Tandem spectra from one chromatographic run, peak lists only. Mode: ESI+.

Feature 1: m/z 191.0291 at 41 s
VERY STRONG (> 50 %): 191.029 | STRONG (20–50 %): 162.055, 165.050 | MEDIUM (5–20 %): 55.055, 136.930, 148.134, 172.952

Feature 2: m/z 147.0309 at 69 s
VERY STRONG (> 50 %): 124.015 | MEDIUM (5–20 %): 97.008, 122.019, 128.049, 142.025 | WEAK (≤ 5 %): 123.023, 130.029, 147.031

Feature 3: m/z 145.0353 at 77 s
VERY STRONG (> 50 %): 122.019 | MEDIUM (5–20 %): 97.008 | WEAK (≤ 5 %): 84.960, 104.009, 121.966, 145.035

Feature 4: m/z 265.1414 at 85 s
VERY STRONG (> 50 %): 198.051 | STRONG (20–50 %): 265.141 | MEDIUM (5–20 %): 122.066, 147.828, 199.053, 242.041

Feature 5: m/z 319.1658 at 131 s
VERY STRONG (> 50 %): 319.165 | MEDIUM (5–20 %): 76.015, 172.060, 174.006, 219.113, 278.966

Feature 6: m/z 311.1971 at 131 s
VERY STRONG (> 50 %): 311.195 | MEDIUM (5–20 %): 123.045, 201.055, 211.144 | WEAK (≤ 5 %): 50.015, 154.203

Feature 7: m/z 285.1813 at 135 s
VERY STRONG (> 50 %): 285.183 | STRONG (20–50 %): 101.060 | MEDIUM (5–20 %): 55.043, 132.953, 168.102

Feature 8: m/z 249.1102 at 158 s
VERY STRONG (> 50 %): 249.110 | MEDIUM (5–20 %): 149.876, 205.241, 231.054

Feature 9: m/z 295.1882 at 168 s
VERY STRONG (> 50 %): 295.188 | MEDIUM (5–20 %): 60.039, 75.893, 142.999, 207.099

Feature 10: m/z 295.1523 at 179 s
VERY STRONG (> 50 %): 295.150 | STRONG (20–50 %): 195.092 | MEDIUM (5–20 %): 55.055, 253.085, 284.055

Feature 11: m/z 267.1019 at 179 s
VERY STRONG (> 50 %): 225.091, 249.092, 267.099 | STRONG (20–50 %): 107.049 | MEDIUM (5–20 %): 131.050, 140.833, 145.065, 207.080, 221.097, 239.107

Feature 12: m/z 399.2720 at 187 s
VERY STRONG (> 50 %): 399.272 | MEDIUM (5–20 %): 70.066, 116.082, 130.086, 381.261 | WEAK (≤ 5 %): 59.066

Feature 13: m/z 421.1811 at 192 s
VERY STRONG (> 50 %): 233.076 | STRONG (20–50 %): 383.165, 401.175 | MEDIUM (5–20 %): 249.091, 251.088, 337.160, 384.169 | WEAK (≤ 5 %): 189.112, 234.080, 359.131

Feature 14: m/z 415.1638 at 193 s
VERY STRONG (> 50 %): 245.070, 263.080 | STRONG (20–50 %): 227.059, 415.164 | MEDIUM (5–20 %): 246.073 | WEAK (≤ 5 %): 209.048, 264.084

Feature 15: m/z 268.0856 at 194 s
VERY STRONG (> 50 %): 245.070, 263.080 | STRONG (20–50 %): 227.059 | MEDIUM (5–20 %): 107.049, 171.033, 189.043, 209.049, 245.045, 246.073 | WEAK (≤ 5 %): 249.091

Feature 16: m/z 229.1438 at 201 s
VERY STRONG (> 50 %): 185.036, 194.041 | STRONG (20–50 %): 176.031 | MEDIUM (5–20 %): 56.965, 147.117, 162.033, 171.038, 176.009, 203.047 | WEAK (≤ 5 %): 180.044

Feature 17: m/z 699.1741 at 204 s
VERY STRONG (> 50 %): 369.065, 387.075 | STRONG (20–50 %): 325.075, 343.086 | MEDIUM (5–20 %): 249.043, 299.096, 344.089, 370.069, 388.079 | WEAK (≤ 5 %): 267.055

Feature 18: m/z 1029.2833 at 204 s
VERY STRONG (> 50 %): 369.065, 387.074 | STRONG (20–50 %): 325.075, 343.085 | MEDIUM (5–20 %): 249.042, 492.127, 902.241 | WEAK (≤ 5 %): 60.066, 264.294, 554.977

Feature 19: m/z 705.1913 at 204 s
VERY STRONG (> 50 %): 375.082 | STRONG (20–50 %): 331.092 | MEDIUM (5–20 %): 355.073, 376.085, 519.621 | WEAK (≤ 5 %): 93.988

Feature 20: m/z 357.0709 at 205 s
VERY STRONG (> 50 %): 339.061 | STRONG (20–50 %): 357.072 | MEDIUM (5–20 %): 123.042, 209.078, 276.137, 309.370, 340.062

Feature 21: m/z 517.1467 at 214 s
VERY STRONG (> 50 %): 517.147 | MEDIUM (5–20 %): 473.157, 482.545 | WEAK (≤ 5 %): 140.820, 149.862, 268.216, 340.898

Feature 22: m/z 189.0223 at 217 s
VERY STRONG (> 50 %): 56.965 | STRONG (20–50 %): 145.041, 154.046 | MEDIUM (5–20 %): 144.033, 153.038, 189.022 | WEAK (≤ 5 %): 107.026, 133.102, 155.035, 170.059

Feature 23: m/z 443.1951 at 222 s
VERY STRONG (> 50 %): 259.085, 277.096 | STRONG (20–50 %): 241.075, 443.196 | MEDIUM (5–20 %): 160.097, 302.197 | WEAK (≤ 5 %): 247.087, 260.089, 263.063, 391.056

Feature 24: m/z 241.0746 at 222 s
VERY STRONG (> 50 %): 241.075 | STRONG (20–50 %): 203.059 | MEDIUM (5–20 %): 56.965, 185.049, 199.075, 211.064, 223.062, 229.073 | WEAK (≤ 5 %): 147.044, 167.038

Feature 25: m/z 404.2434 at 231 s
VERY STRONG (> 50 %): 404.243 | MEDIUM (5–20 %): 55.055, 101.060, 108.929, 193.877, 286.178, 304.191

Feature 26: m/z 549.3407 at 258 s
VERY STRONG (> 50 %): 300.183 | STRONG (20–50 %): 299.175, 549.342 | MEDIUM (5–20 %): 301.187, 424.259, 425.269 | WEAK (≤ 5 %): 70.880, 84.081, 306.747, 463.893

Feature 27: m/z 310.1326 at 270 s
VERY STRONG (> 50 %): 269.106, 287.117, 305.127 | MEDIUM (5–20 %): 213.080, 231.091, 239.096, 251.096, 257.106, 288.119 | WEAK (≤ 5 %): 306.131

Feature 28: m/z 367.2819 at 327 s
VERY STRONG (> 50 %): 367.283 | WEAK (≤ 5 %): 56.992

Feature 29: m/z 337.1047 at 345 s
VERY STRONG (> 50 %): 337.104 | MEDIUM (5–20 %): 64.978, 86.971, 118.967, 268.204, 273.724, 301.987

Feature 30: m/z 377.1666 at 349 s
VERY STRONG (> 50 %): 299.189, 377.167 | STRONG (20–50 %): 56.965, 170.964, 295.196, 317.201 | MEDIUM (5–20 %): 188.974, 300.194, 313.204, 359.158

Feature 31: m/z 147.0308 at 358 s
VERY STRONG (> 50 %): 124.015 | MEDIUM (5–20 %): 122.019, 123.964, 142.025 | WEAK (≤ 5 %): 97.008, 147.031

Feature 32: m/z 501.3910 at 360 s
VERY STRONG (> 50 %): 501.393 | MEDIUM (5–20 %): 91.868 | WEAK (≤ 5 %): 98.927, 262.067

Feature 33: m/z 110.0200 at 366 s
VERY STRONG (> 50 %): 87.004 | MEDIUM (5–20 %): 77.999, 96.009 | WEAK (≤ 5 %): 67.055, 72.937, 81.070, 86.006, 88.004, 90.948

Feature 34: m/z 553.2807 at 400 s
VERY STRONG (> 50 %): 553.283 | MEDIUM (5–20 %): 523.274 | WEAK (≤ 5 %): 277.759, 304.272, 423.251, 435.218, 453.268, 476.046, 522.266, 525.288

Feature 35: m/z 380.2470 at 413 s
VERY STRONG (> 50 %): 339.221 | STRONG (20–50 %): 321.210, 357.232 | MEDIUM (5–20 %): 322.214, 339.181, 340.223 | WEAK (≤ 5 %): 80.948, 113.000, 196.147

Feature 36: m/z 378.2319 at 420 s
VERY STRONG (> 50 %): 355.216 | STRONG (20–50 %): 337.206, 373.227 | MEDIUM (5–20 %): 80.114, 92.025, 194.200, 266.157 | WEAK (≤ 5 %): 53.987, 58.975

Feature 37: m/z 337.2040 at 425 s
VERY STRONG (> 50 %): 337.205 | MEDIUM (5–20 %): 64.978, 88.009, 91.110, 133.957

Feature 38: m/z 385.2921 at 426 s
VERY STRONG (> 50 %): 385.293 | STRONG (20–50 %): 123.042 | MEDIUM (5–20 %): 66.066, 131.014, 137.057, 197.079, 230.080, 337.307, 343.223, 344.223

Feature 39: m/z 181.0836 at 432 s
VERY STRONG (> 50 %): 116.972 | STRONG (20–50 %): 139.988 | MEDIUM (5–20 %): 56.965, 112.037, 113.964, 123.041, 123.080, 140.068, 181.084 | WEAK (≤ 5 %): 121.147

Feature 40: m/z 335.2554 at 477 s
VERY STRONG (> 50 %): 335.255 | MEDIUM (5–20 %): 92.998, 135.042 | WEAK (≤ 5 %): 51.980, 79.991

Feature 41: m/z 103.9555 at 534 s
VERY STRONG (> 50 %): 62.930 | MEDIUM (5–20 %): 58.066, 97.906 | WEAK (≤ 5 %): 60.081, 99.850

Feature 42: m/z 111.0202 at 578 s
VERY STRONG (> 50 %): 55.055, 69.045, 70.040, 83.061, 87.005, 93.045, 93.070 | STRONG (20–50 %): 54.059

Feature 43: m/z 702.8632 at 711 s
VERY STRONG (> 50 %): 158.964, 226.952 | STRONG (20–50 %): 90.977 | MEDIUM (5–20 %): 226.930, 362.928 | WEAK (≤ 5 %): 57.041, 234.851, 294.940

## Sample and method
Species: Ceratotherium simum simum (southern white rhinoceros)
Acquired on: Q Exactive
Preparation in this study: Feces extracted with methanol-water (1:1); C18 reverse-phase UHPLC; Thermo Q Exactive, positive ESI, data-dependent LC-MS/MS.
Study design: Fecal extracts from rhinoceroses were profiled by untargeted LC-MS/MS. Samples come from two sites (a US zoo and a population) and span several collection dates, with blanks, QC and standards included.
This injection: health: healthy; sex: female; material: feces; extract: methanol-water (1:1); method: C18 reverse phase, positive ESI, Q Exactive; setting: zoo; latitude and longitude as deposited: 32.88 N, 117.23 W
Dataset: SD Zoo - Rhino fecal samples 2019
MassIVE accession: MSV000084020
